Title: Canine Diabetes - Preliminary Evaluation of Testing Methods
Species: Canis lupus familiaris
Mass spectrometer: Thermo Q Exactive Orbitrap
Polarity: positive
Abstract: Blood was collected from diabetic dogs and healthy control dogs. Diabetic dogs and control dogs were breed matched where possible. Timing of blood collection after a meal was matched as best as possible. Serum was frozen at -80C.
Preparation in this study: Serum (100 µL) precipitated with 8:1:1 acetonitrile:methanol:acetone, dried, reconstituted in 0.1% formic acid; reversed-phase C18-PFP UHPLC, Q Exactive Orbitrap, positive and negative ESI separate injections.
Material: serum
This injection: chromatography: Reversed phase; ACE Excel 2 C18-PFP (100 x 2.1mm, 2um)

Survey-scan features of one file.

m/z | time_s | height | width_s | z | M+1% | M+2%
335.221 | 620 | 6.2e5 | 2 | 1 | 25 | -
353.231 | 620 | 6.0e5 | 2 | 1 | 22 | -
216.606 | 620 | 5.0e5 | 2 | 2 | 25 | -
317.210 | 620 | 2.1e5 | 2 | 1 | 22 | -
311.146 | 620 | 1.6e5 | 3 | - | - | -
83.517 | 620 | 2.0e5 | 1 | - | - | -
89.507 | 621 | 1.2e6 | 2 | - | - | -
91.504 | 621 | 2.1e5 | 11 | - | - | -
92.522 | 621 | 3.0e5 | 1 | - | - | -
73.532 | 621 | 1.7e5 | 3 | - | - | -
83.517 | 621 | 2.1e5 | 3 | - | - | -
427.266 | 622 | 1.6e5 | 2 | 1 | 21 | -
387.273 | 623 | 1.7e5 | 2 | - | - | -
89.507 | 623 | 1.2e6 | 2 | - | - | -
291.216 | 623 | 2.2e5 | 4 | 1 | 18 | -
313.198 | 623 | 1.7e5 | 5 | - | - | -
288.216 | 624 | 1.9e5 | 2 | 1 | 20 | -
99.014 | 624 | 2.2e5 | 11 | - | - | -
450.321 | 624 | 1.7e5 | 2 | 1 | 29 | -
89.507 | 624 | 1.2e6 | 1 | - | - | -
83.517 | 624 | 2.1e5 | 2 | - | - | -
90.507 | 625 | 4.8e5 | 9 | - | - | -
83.517 | 625 | 1.9e5 | 2 | - | - | -
82.022 | 625 | 5.6e5 | 2 | - | - | -
82.537 | 625 | 3.3e5 | 2 | - | - | -
89.507 | 626 | 1.2e6 | 2 | - | - | -
95.044 | 626 | 2.8e5 | 3 | - | - | -
310.200 | 626 | 2.5e5 | 2 | 1 | 20 | -
169.075 | 626 | 1.8e5 | 2 | 2 | 17 | -
123.080 | 626 | 2.8e5 | 3 | - | - | -
250.143 | 626 | 2.0e5 | 2 | 1 | 15 | -
90.507 | 627 | 4.5e5 | 1 | - | - | -
387.273 | 627 | 2.2e5 | 2 | 1 | 26 | -
82.022 | 628 | 5.1e5 | 1 | - | - | -
242.632 | 628 | 3.6e5 | 2 | 2 | 28 | -
427.266 | 628 | 8.0e5 | 2 | 1 | 25 | 4
405.284 | 628 | 5.8e5 | 2 | 1 | 25 | 4
92.522 | 628 | 3.6e5 | 9 | - | - | -
95.044 | 628 | 2.5e5 | 1 | - | - | -
83.517 | 629 | 1.9e5 | 2 | - | - | -
73.532 | 629 | 1.5e5 | 2 | - | - | -
155.106 | 629 | 2.6e5 | 4 | - | - | -
79.018 | 629 | 2.0e5 | 2 | - | - | -
213.148 | 629 | 1.6e5 | 3 | - | - | -
193.973 | 630 | 1.8e5 | 50 | - | - | -
99.014 | 630 | 2.1e5 | 5 | - | - | -
89.507 | 632 | 1.3e6 | 1 | - | - | -
90.507 | 632 | 5.2e5 | 5 | - | - | -
91.504 | 632 | 2.1e5 | 9 | - | - | -
83.517 | 632 | 1.9e5 | 1 | - | - | -
73.532 | 632 | 1.6e5 | 1 | - | - | -
102.007 | 632 | 3.3e5 | 15 | - | - | -
226.179 | 632 | 1.3e6 | 2 | 1 | 16 | -
266.172 | 632 | 7.7e5 | 2 | 1 | 15 | -
182.599 | 632 | 2.6e5 | 2 | 2 | 30 | -
99.014 | 632 | 1.8e5 | 24 | - | - | -
130.065 | 633 | 7.6e5 | 2 | 1 | 11 | -
82.537 | 633 | 3.0e5 | 2 | - | - | -
94.546 | 633 | 2.4e5 | 85 | - | - | -
172.075 | 633 | 1.9e5 | 2 | 1 | 21 | -
79.018 | 634 | 2.3e5 | 3 | - | - | -
91.504 | 635 | 1.9e5 | 2 | - | - | -
387.273 | 635 | 4.2e5 | 2 | 1 | 21 | -
405.284 | 635 | 3.6e5 | 2 | 1 | 27 | -
242.632 | 635 | 3.2e5 | 2 | 2 | 27 | -
422.310 | 635 | 2.4e5 | 2 | 1 | 27 | -
90.507 | 635 | 5.0e5 | 2 | - | - | -
235.130 | 635 | 1.7e5 | 3 | - | - | -
323.146 | 636 | 1.9e5 | 4 | - | - | -
83.517 | 636 | 1.9e5 | 2 | - | - | -
227.164 | 636 | 1.2e6 | 2 | 1 | 13 | -
102.007 | 636 | 2.7e5 | 17 | - | - | -
209.153 | 636 | 1.7e5 | 3 | - | - | -
83.517 | 637 | 2.1e5 | 2 | - | - | -
92.522 | 637 | 3.3e5 | 6 | - | - | -
89.008 | 637 | 1.6e5 | 10 | - | - | -
70.012 | 638 | 7.0e5 | 20 | - | - | -
82.022 | 639 | 5.1e5 | 1 | - | - | -
155.143 | 639 | 2.0e5 | 5 | - | - | -
82.537 | 639 | 3.0e5 | 3 | - | - | -
89.507 | 639 | 1.1e6 | 3 | - | - | -
90.507 | 639 | 6.3e5 | 7 | - | - | -
83.517 | 639 | 1.9e5 | 4 | - | - | -
464.282 | 639 | 1.6e5 | 4 | - | - | -
199.180 | 640 | 2.7e5 | 2 | 1 | 12 | -
237.086 | 640 | 9.5e5 | 2 | 1 | 12 | -
82.537 | 640 | 3.1e5 | 3 | - | - | -
256.107 | 640 | 6.4e5 | 2 | 1 | 17 | -
214.180 | 640 | 2.3e5 | 13 | - | - | -
82.022 | 641 | 5.5e5 | 3 | - | - | -
95.044 | 641 | 2.8e5 | 19 | - | - | -
208.080 | 641 | 2.5e5 | 2 | 2 | 23 | -
91.504 | 641 | 2.4e5 | 9 | - | - | -
124.543 | 641 | 2.2e5 | 86 | - | - | -
277.143 | 642 | 1.0e6 | 2 | 1 | 18 | -
89.507 | 642 | 1.0e6 | 3 | - | - | -
210.185 | 642 | 4.0e5 | 2 | 1 | 14 | -
236.162 | 642 | 2.6e5 | 12 | - | - | -
295.153 | 642 | 2.1e5 | 2 | - | - | -
89.008 | 642 | 1.7e5 | 3 | - | - | -
79.018 | 642 | 1.9e5 | 3 | - | - | -
82.537 | 643 | 2.8e5 | 1 | - | - | -
558.420 | 643 | 2.1e5 | 6 | - | - | -
92.522 | 643 | 3.2e5 | 2 | - | - | -
218.153 | 644 | 7.5e5 | 3 | 1 | 16 | -
90.507 | 644 | 5.7e5 | 1 | - | - | -
82.022 | 644 | 4.5e5 | 2 | - | - | -
89.507 | 644 | 9.2e5 | 2 | - | - | -
82.537 | 644 | 3.0e5 | 4 | - | - | -
79.018 | 644 | 1.6e5 | 2 | - | - | -
92.522 | 644 | 3.2e5 | 2 | - | - | -
90.507 | 644 | 6.2e5 | 2 | - | - | -
82.022 | 645 | 5.1e5 | 5 | - | - | -
89.008 | 645 | 1.7e5 | 4 | - | - | -
353.232 | 645 | 2.2e5 | 2 | 1 | 19 | -
335.221 | 645 | 2.1e5 | 2 | - | - | -
83.517 | 645 | 1.8e5 | 2 | - | - | -
211.096 | 646 | 1.8e5 | 2 | 1 | 7 | -
199.096 | 647 | 2.4e5 | 2 | - | - | -
327.140 | 647 | 1.7e5 | 2 | 1 | 16 | -
83.517 | 648 | 1.9e5 | 2 | - | - | -
89.507 | 648 | 9.3e5 | 3 | - | - | -
512.334 | 648 | 1.7e5 | 2 | 1 | 30 | -
79.018 | 648 | 1.6e5 | 1 | - | - | -
501.306 | 649 | 4.6e5 | 4 | - | - | -
482.293 | 649 | 3.0e5 | 4 | - | - | -
82.537 | 649 | 2.5e5 | 2 | - | - | -
249.148 | 649 | 2.2e5 | 2 | 1 | 16 | -
464.282 | 649 | 2.0e5 | 4 | 1 | 35 | -
89.008 | 649 | 1.7e5 | 3 | - | - | -
538.250 | 649 | 1.9e5 | 4 | - | - | -
522.285 | 649 | 2.0e5 | 4 | 1 | 33 | -
90.507 | 650 | 6.4e5 | 7 | - | - | -
89.507 | 650 | 9.0e5 | 4 | - | - | -
83.517 | 650 | 1.6e5 | 2 | - | - | -
79.018 | 650 | 1.8e5 | 3 | - | - | -
187.126 | 652 | 8.0e5 | 2 | 1 | 10 | 5
89.008 | 652 | 1.9e5 | 3 | - | - | -
352.153 | 652 | 2.0e5 | 3 | 1 | 23 | -
317.149 | 652 | 1.7e5 | 2 | 1 | 19 | -
83.517 | 652 | 1.6e5 | 1 | - | - | -
112.076 | 652 | 6.3e5 | 2 | 1 | 7 | -
148.549 | 652 | 4.9e5 | 2 | - | - | -
86.096 | 652 | 4.2e5 | 2 | - | - | -
147.570 | 652 | 4.1e5 | 2 | - | - | -
358.258 | 652 | 2.7e5 | 3 | 1 | 21 | -
311.127 | 652 | 2.1e5 | 3 | 1 | 19 | -
276.117 | 652 | 2.0e5 | 2 | - | - | -
106.041 | 652 | 1.9e5 | 2 | - | - | -
169.062 | 652 | 1.2e6 | 2 | 2 | 15 | -
70.012 | 652 | 5.9e5 | 2 | - | - | -
84.064 | 652 | 3.9e5 | 24 | - | - | -
199.107 | 652 | 3.0e5 | 2 | 1 | 13 | -
215.578 | 652 | 3.0e5 | 1 | 2 | 17 | -
127.056 | 652 | 2.6e5 | 2 | - | - | -
157.555 | 652 | 1.8e5 | 2 | - | - | -
296.091 | 652 | 1.8e5 | 2 | - | - | -
136.062 | 653 | 1.7e5 | 2 | - | - | -
314.232 | 653 | 1.9e5 | 2 | 1 | 21 | -
467.094 | 653 | 2.2e5 | 2 | 1 | 23 | -
89.008 | 653 | 1.7e5 | 2 | - | - | -
95.044 | 653 | 2.5e5 | 6 | - | - | -
79.018 | 654 | 1.7e5 | 3 | - | - | -
82.022 | 654 | 5.3e5 | 2 | - | - | -
89.507 | 655 | 8.9e5 | 3 | - | - | -
70.012 | 655 | 5.9e5 | 6 | - | - | -
261.109 | 655 | 3.1e5 | 3 | 1 | 15 | -
102.007 | 655 | 2.9e5 | 10 | - | - | -
82.537 | 655 | 2.7e5 | 2 | - | - | -
174.559 | 655 | 5.3e5 | 2 | 2 | 19 | -
195.072 | 655 | 3.9e5 | 2 | 2 | 18 | -
291.120 | 655 | 2.1e5 | 2 | 1 | 16 | -
89.008 | 656 | 1.7e5 | 2 | - | - | -
275.644 | 656 | 4.1e5 | 2 | 2 | 29 | -
534.316 | 656 | 1.6e5 | 2 | 1 | 29 | -
226.127 | 656 | 1.3e6 | 2 | 2 | 23 | -
353.229 | 656 | 9.7e5 | 2 | 1 | 22 | -
205.614 | 656 | 6.6e5 | 3 | 2 | 27 | -
313.236 | 656 | 6.2e5 | 2 | 1 | 19 | -
348.274 | 656 | 2.3e5 | 2 | 1 | 20 | -
235.114 | 657 | 1.5e5 | 2 | 2 | 27 | -
89.507 | 657 | 8.6e5 | 1 | - | - | -
79.018 | 657 | 1.7e5 | 6 | - | - | -
123.049 | 658 | 8.9e5 | 160 | - | - | -
83.517 | 658 | 1.9e5 | 6 | - | - | -
89.507 | 658 | 8.9e5 | 2 | - | - | -
366.284 | 658 | 1.8e5 | 4 | 1 | 26 | -
82.022 | 658 | 4.7e5 | 2 | - | - | -
89.008 | 659 | 1.9e5 | 3 | - | - | -
275.644 | 659 | 4.0e5 | 2 | 2 | 28 | -
104.107 | 659 | 6.5e5 | 2 | 1 | 6 | -
70.012 | 660 | 6.3e5 | 10 | - | - | -
327.141 | 660 | 2.4e5 | 2 | 1 | 19 | -
91.504 | 660 | 3.1e5 | 17 | - | - | -
89.507 | 660 | 8.4e5 | 2 | - | - | -
83.517 | 661 | 1.7e5 | 1 | - | - | -
92.522 | 661 | 2.7e5 | 3 | - | - | -
95.044 | 661 | 2.5e5 | 3 | - | - | -
261.109 | 662 | 6.0e5 | 3 | 1 | 14 | -
239.127 | 662 | 1.7e5 | 3 | 1 | 17 | -
